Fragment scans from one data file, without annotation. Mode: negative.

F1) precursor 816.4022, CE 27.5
m/z|RA
61.988|100.00
80.965|5.20

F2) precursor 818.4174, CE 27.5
m/z|RA
61.988|100.00

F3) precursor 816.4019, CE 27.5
m/z|RA
61.988|100.00
80.965|3.10

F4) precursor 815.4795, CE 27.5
m/z|RA
209.118|100.00
277.217|84.62
227.129|13.00
278.221|9.80
210.122|7.30
253.093|7.00
78.959|6.90
797.402|5.40
59.014|5.20
80.965|4.70
83.050|4.50
241.011|4.30
255.233|4.20
235.082|4.00
101.024|3.30
71.014|3.20
163.113|3.20

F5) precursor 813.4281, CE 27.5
m/z|RA
88.988|100.00
60.993|17.30
89.024|11.80

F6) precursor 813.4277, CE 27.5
m/z|RA
88.988|100.00
60.993|18.60
89.024|12.70

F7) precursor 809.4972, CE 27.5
m/z|RA
61.988|100.00
197.220|41.99
277.218|39.79
409.814|37.21
433.352|35.79

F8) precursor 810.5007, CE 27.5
m/z|RA
61.988|100.00

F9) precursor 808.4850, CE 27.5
m/z|RA
61.988|100.00

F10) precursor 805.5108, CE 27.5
m/z|RA
293.212|100.00
253.093|15.50
195.139|8.00
294.215|7.00
223.134|5.80
61.988|5.00
275.202|5.00

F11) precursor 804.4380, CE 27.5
m/z|RA
61.988|100.00

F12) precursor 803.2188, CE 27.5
m/z|RA
417.082|100.00
284.032|53.71
255.030|42.70
227.035|31.91
285.040|15.91
418.086|8.10
256.036|4.50

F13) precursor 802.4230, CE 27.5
m/z|RA
61.988|100.00

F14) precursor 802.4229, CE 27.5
m/z|RA
61.988|100.00

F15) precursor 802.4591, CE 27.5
m/z|RA
61.988|100.00

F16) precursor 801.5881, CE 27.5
m/z|RA
279.233|100.00
280.236|7.90

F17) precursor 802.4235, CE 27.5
m/z|RA
61.988|100.00
126.904|4.30

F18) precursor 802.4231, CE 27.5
m/z|RA
61.988|100.00

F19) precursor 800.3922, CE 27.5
m/z|RA
61.988|100.00

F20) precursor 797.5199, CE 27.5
m/z|RA
221.154|100.00
236.105|82.52
293.176|76.90
503.338|68.41
220.147|44.19
504.342|9.20
71.014|8.70
294.180|7.40
222.157|7.00
192.115|6.50
237.109|6.50
61.988|6.20
71.050|4.10
177.092|4.10
205.122|3.10

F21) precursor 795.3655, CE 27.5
m/z|RA
88.988|100.00
60.993|17.10
89.024|3.80

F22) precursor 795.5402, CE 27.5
m/z|RA
485.327|100.00
309.207|49.29
61.988|16.89
291.197|15.80
486.331|13.20
467.317|12.60
83.050|4.10
171.103|3.30
310.209|3.20

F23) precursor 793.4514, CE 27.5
m/z|RA
61.988|100.00
209.118|46.19
279.233|38.79
78.959|32.30
152.995|18.01
588.270|10.80
229.736|10.50
431.951|9.30
222.779|8.70
261.935|8.70
57.031|8.30

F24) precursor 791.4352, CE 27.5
m/z|RA
277.218|100.00
209.118|91.41
61.988|17.60
791.428|13.31
196.160|11.90
210.123|11.90
72.061|10.40
124.055|10.10
123.147|9.30

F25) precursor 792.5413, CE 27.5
m/z|RA
487.343|100.00
488.347|12.81
469.333|11.30
61.988|3.10

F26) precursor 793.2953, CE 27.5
m/z|RA
116.929|100.00
99.926|11.70
117.019|7.50
73.029|4.10
117.929|3.70

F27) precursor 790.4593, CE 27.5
m/z|RA
61.988|100.00

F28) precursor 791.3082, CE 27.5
m/z|RA
61.988|100.00
78.959|58.11
152.996|20.90
791.307|18.30
179.892|17.50
196.895|15.91
115.921|12.10
116.929|9.20
755.288|9.20
555.258|8.30
99.926|7.10
327.218|6.00
180.900|5.60
80.965|5.20
171.103|4.60
236.926|4.40
209.118|4.20
96.970|4.10

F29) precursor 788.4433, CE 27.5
m/z|RA
61.988|100.00

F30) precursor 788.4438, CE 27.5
m/z|RA
61.988|100.00
80.965|3.70

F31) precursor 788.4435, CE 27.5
m/z|RA
61.988|100.00

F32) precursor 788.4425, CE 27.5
m/z|RA
61.988|100.00
80.965|4.70

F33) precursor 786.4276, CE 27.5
m/z|RA
61.988|100.00

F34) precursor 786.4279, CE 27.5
m/z|RA
61.988|100.00

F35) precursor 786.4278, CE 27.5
m/z|RA
61.988|100.00

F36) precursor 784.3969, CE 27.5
m/z|RA
61.988|100.00

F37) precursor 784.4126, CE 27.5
m/z|RA
61.988|100.00

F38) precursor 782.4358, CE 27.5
m/z|RA
61.988|100.00
80.965|4.30

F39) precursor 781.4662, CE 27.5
m/z|RA
61.988|100.00
255.233|24.30
278.966|20.00
337.116|18.90
607.950|17.30
147.088|16.80

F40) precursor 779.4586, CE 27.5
m/z|RA
223.134|100.00
277.217|68.51
59.014|18.99
459.224|14.40
205.123|9.10
195.139|8.90
253.093|8.70
80.965|6.50
224.137|6.30
78.959|6.10
278.221|6.00
179.144|3.70
255.233|3.60
71.014|3.50
61.988|3.40
101.024|3.20
167.107|3.10

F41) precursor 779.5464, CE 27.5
m/z|RA
485.327|100.00
486.331|14.50
467.316|12.30
293.212|11.40
275.201|5.40

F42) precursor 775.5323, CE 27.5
m/z|RA
61.988|100.00

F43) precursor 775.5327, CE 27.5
m/z|RA
61.988|100.00

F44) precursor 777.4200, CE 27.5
m/z|RA
277.217|100.00
209.118|65.72
201.113|40.99
777.420|18.90
227.129|15.70
253.093|13.79
61.988|13.70
235.082|13.70
278.221|9.20
445.209|5.90
513.308|5.20
78.959|4.70
125.024|4.50
210.122|4.40
241.198|4.00
233.281|3.60
310.899|3.60
480.184|3.40

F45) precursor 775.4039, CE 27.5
m/z|RA
277.217|100.00
225.113|41.41
721.415|37.21
695.399|33.69
61.988|27.59
207.102|24.60
199.098|17.30
171.102|13.79
253.093|13.31
461.204|10.90
235.081|9.50
443.193|8.40
278.221|8.10
775.403|7.30
696.403|6.60
722.419|5.80
71.009|4.70
513.306|4.70

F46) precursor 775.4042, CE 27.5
m/z|RA
209.118|100.00
293.212|54.79
775.405|30.10
227.129|23.40
253.093|15.50
61.988|11.30
78.959|10.80
445.208|8.40
210.121|7.10
235.082|6.60
275.202|5.20
294.215|5.20
59.014|4.20
71.014|3.90
169.014|3.80
152.996|3.30
300.999|3.10

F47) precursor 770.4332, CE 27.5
m/z|RA
61.988|100.00

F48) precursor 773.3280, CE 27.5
m/z|RA
96.960|100.00
96.969|14.90
78.959|11.90
61.988|4.00
79.957|3.80

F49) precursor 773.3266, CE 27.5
m/z|RA
96.960|100.00
78.959|10.60
79.957|3.70

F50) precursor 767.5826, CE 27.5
m/z|RA
471.348|100.00
295.228|76.71
277.217|20.70
171.103|15.50
472.351|13.31
296.232|5.20
61.988|3.50

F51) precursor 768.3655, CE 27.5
m/z|RA
61.988|100.00

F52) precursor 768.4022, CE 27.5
m/z|RA
61.988|100.00

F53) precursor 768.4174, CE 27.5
m/z|RA
61.988|100.00

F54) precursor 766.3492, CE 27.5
m/z|RA
61.988|100.00
116.929|4.30

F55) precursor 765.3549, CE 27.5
m/z|RA
88.988|100.00
60.993|17.40
89.024|10.10

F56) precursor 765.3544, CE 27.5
m/z|RA
88.988|100.00
60.993|17.10
89.024|7.20

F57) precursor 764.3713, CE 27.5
m/z|RA
61.988|100.00

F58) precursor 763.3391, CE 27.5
m/z|RA
88.988|100.00
60.993|16.80

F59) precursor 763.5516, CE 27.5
m/z|RA
471.348|100.00
291.197|26.49
472.351|12.10
61.988|3.70
169.014|3.40

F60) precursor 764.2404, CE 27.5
m/z|RA
161.024|100.00
701.245|57.18
61.988|52.59
133.030|37.70
683.235|20.50
135.045|13.31
702.249|10.20
179.035|9.50
653.221|6.60
150.032|6.50
559.181|6.30
134.038|6.00
137.024|5.30
165.056|4.70
162.028|4.30
169.014|4.30
175.040|4.20
59.014|4.00

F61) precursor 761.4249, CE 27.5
m/z|RA
61.988|100.00
80.965|8.20
277.216|5.00
78.959|4.90
281.248|3.90
197.118|3.20
624.928|3.20
255.232|3.10

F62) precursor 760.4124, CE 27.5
m/z|RA
61.988|100.00

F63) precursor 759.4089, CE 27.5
m/z|RA
209.118|100.00
277.217|55.91
227.128|24.90
759.408|22.60
253.092|8.50
210.122|5.80
445.206|4.60
61.988|3.90
513.141|3.80
235.078|3.70
321.291|3.50

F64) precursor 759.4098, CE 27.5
m/z|RA
277.218|100.00
209.118|95.21
227.129|64.31
69.976|56.79
253.217|49.90
759.407|29.10
723.429|25.81
61.988|21.30
253.093|18.10
59.014|16.39
80.965|12.50
463.217|12.20
593.242|12.20
388.278|10.60

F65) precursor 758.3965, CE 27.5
m/z|RA
61.988|100.00

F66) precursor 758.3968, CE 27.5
m/z|RA
61.988|100.00

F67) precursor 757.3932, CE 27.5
m/z|RA
61.988|100.00
757.391|20.90
277.217|14.29
78.959|14.00
225.113|12.30
207.102|10.40
461.203|8.70
721.420|7.20
566.627|4.70
449.406|4.50
86.952|3.90
79.957|3.70

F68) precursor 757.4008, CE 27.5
m/z|RA
88.988|100.00
60.993|16.10
89.024|8.70

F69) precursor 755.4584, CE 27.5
m/z|RA
277.217|100.00
209.118|87.50
227.129|10.40
253.093|8.60
278.221|7.70
235.082|5.60
61.988|4.00
59.014|3.90
210.123|3.90
71.014|3.20

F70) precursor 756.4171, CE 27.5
m/z|RA
61.988|100.00

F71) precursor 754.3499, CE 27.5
m/z|RA
61.988|100.00

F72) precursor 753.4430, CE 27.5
m/z|RA
277.217|100.00
197.118|78.61
59.014|16.70
61.988|11.30
278.220|8.30
253.093|6.60
235.082|4.80
169.123|3.80
198.122|3.60
71.014|3.10

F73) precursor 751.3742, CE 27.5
m/z|RA
75.009|100.00
397.135|6.40
72.993|3.90
277.217|3.50

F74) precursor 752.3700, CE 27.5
m/z|RA
61.988|100.00

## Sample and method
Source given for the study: Rosa multiflora
Acquired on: Q Exactive
Title: Reference metabolome of Rosa multiflora, several tissues, redundant spectra removed
